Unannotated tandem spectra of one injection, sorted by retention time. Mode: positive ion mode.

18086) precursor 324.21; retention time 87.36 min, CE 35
212.1333 | 3%; 268.1242 | 100%

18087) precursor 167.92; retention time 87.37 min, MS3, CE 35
68.8042 | 6%; 108.2097 | 4%; 109.9348 | 65%; 122.0803 | 4%; 125.9479 | 100%; 127.1306 | 17%; 137.9836 | 33%; 140.2424 | 23%; 149.9402 | 47%

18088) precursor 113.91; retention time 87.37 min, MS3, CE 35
83.9032 | 4%; 95.8425 | 100%

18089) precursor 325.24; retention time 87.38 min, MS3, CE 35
94.8635 | 5%; 117.1306 | 5%; 153.0782 | 7%; 169.0731 | 6%; 185.1216 | 8%; 199.2558 | 9%; 247.4084 | 20%; 249.4502 | 7%; 297.3436 | 8%; 307.3748 | 100%

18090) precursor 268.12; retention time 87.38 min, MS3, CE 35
212.0430 | 100%; 252.1925 | 6%

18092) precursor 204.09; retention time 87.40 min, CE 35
113.9837 | 73%; 125.9486 | 24%; 126.9976 | 4%; 137.9859 | 31%; 143.8931 | 17%; 149.9260 | 9%; 155.9767 | 21%; 167.9692 | 100%; 186.0786 | 30%

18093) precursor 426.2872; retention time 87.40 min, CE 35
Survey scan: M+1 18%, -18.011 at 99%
226.9881 | 6%; 242.2673 | 7%; 254.1095 | 12%; 332.1263 | 6%; 339.1259 | 7%; 366.3837 | 9%; 390.2412 | 13%; 391.2776 | 9%; 408.0636 | 100%; 409.1524 | 8%

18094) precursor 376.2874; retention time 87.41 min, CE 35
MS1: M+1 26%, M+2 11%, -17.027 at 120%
175.0575 | 4%; 214.1006 | 3%; 264.9273 | 4%; 291.3267 | 4%; 326.7582 | 6%; 327.4010 | 9%; 335.0196 | 17%; 341.2101 | 100%; 358.1473 | 12%; 359.1898 | 24%

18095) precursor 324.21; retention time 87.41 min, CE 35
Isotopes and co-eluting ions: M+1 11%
212.1369 | 4%; 268.1643 | 100%

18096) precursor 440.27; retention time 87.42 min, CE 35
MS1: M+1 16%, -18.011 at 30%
186.1863 | 100%; 261.2840 | 5%; 309.1918 | 7%; 335.2195 | 9%; 369.3913 | 8%; 404.1353 | 7%; 405.0826 | 8%; 421.7812 | 28%; 422.6782 | 46%; 425.2542 | 5%

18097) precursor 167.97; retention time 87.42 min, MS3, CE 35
79.9815 | 4%; 97.8842 | 7%; 110.0237 | 100%; 122.0850 | 15%; 124.1672 | 9%; 126.0785 | 25%; 127.1362 | 10%; 137.9554 | 30%; 150.1556 | 9%

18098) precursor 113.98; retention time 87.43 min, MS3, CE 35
95.8540 | 100%

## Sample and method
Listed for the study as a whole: food metagenome, blank sample
Instrument: LTQ-FT (Thermo Fisher Scientific)
This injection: organism: food metagenome; food: Honey
Study: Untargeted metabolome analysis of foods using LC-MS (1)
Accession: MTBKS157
